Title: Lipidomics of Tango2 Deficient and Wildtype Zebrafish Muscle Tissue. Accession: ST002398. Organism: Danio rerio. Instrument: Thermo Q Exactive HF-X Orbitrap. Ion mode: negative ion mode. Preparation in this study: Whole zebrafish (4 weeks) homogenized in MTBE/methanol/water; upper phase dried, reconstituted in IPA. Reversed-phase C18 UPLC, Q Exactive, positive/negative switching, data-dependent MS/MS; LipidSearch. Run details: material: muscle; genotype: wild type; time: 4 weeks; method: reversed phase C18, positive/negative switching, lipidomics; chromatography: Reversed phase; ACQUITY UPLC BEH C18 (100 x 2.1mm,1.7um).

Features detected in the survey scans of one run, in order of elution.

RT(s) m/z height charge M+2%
758 921.7034 1.6e6 1 -
759 885.7096 7.0e6 1 17
759 825.6888 6.1e6 - -
762 692.6220 1.1e7 1 11
762 646.6165 8.7e6 1 12
762 682.5936 3.7e6 1 38
762 771.4814 2.0e6 1 72
763 859.6942 1.6e7 1 14
763 799.6725 1.6e7 1 14
763 826.6820 1.1e7 1 -
763 872.6840 2.6e6 1 -
766 666.6065 8.4e6 1 12
766 620.6005 7.1e6 1 11
766 656.5779 2.7e6 1 36
766 745.4660 1.9e6 1 72
766 800.6218 1.8e6 1 -
771 810.6859 4.4e6 1 17
771 856.6914 3.1e6 1 -
771 846.6629 2.5e6 1 46
773 666.6423 5.0e6 1 11
773 840.6967 3.8e6 1 -
773 712.6486 2.5e6 1 -
773 876.6736 2.5e6 1 -
773 902.6891 1.8e6 - -
773 903.6912 1.8e6 1 -
774 872.7232 1.7e6 - -
780 873.7117 2.1e6 - -
780 813.6894 1.8e6 - -
782 680.6219 5.2e6 1 -
782 634.6165 4.0e6 1 11
784 789.7732 2.6e6 1 19
784 942.7194 2.5e6 1 23
784 670.5931 1.7e6 1 36
785 759.7620 5.0e6 1 15
788 916.7044 7.7e6 1 19
788 680.6581 5.8e6 1 13
788 856.6827 3.6e6 1 15
788 726.6651 2.3e6 1 15
793 854.7132 1.8e6 1 -
794 720.6536 3.2e6 1 13
794 674.6477 2.4e6 1 -
794 887.7259 1.6e6 1 -
799 694.6378 7.5e6 1 12
799 648.6322 5.4e6 1 9
799 684.6085 2.0e6 1 40
812 831.8196 1.6e6 1 20
813 801.8099 4.2e6 1 21
816 944.7354 1.7e6 1 28
837 862.6885 3.3e6 1 22
839 843.8565 3.8e6 1 19
848 863.7838 2.2e6 1 -
863 885.9030 3.2e6 1 21
867 1449.9818 2.0e6 1 -
872 891.8154 3.5e6 1 23
879 1451.9955 1.6e6 1 -
884 927.9504 2.5e6 1 22
895 919.8484 1.7e6 1 -
906 969.9960 2.0e6 1 21
927 1012.0438 1.6e6 1 35
1071 231.9319 1.9e6 - -
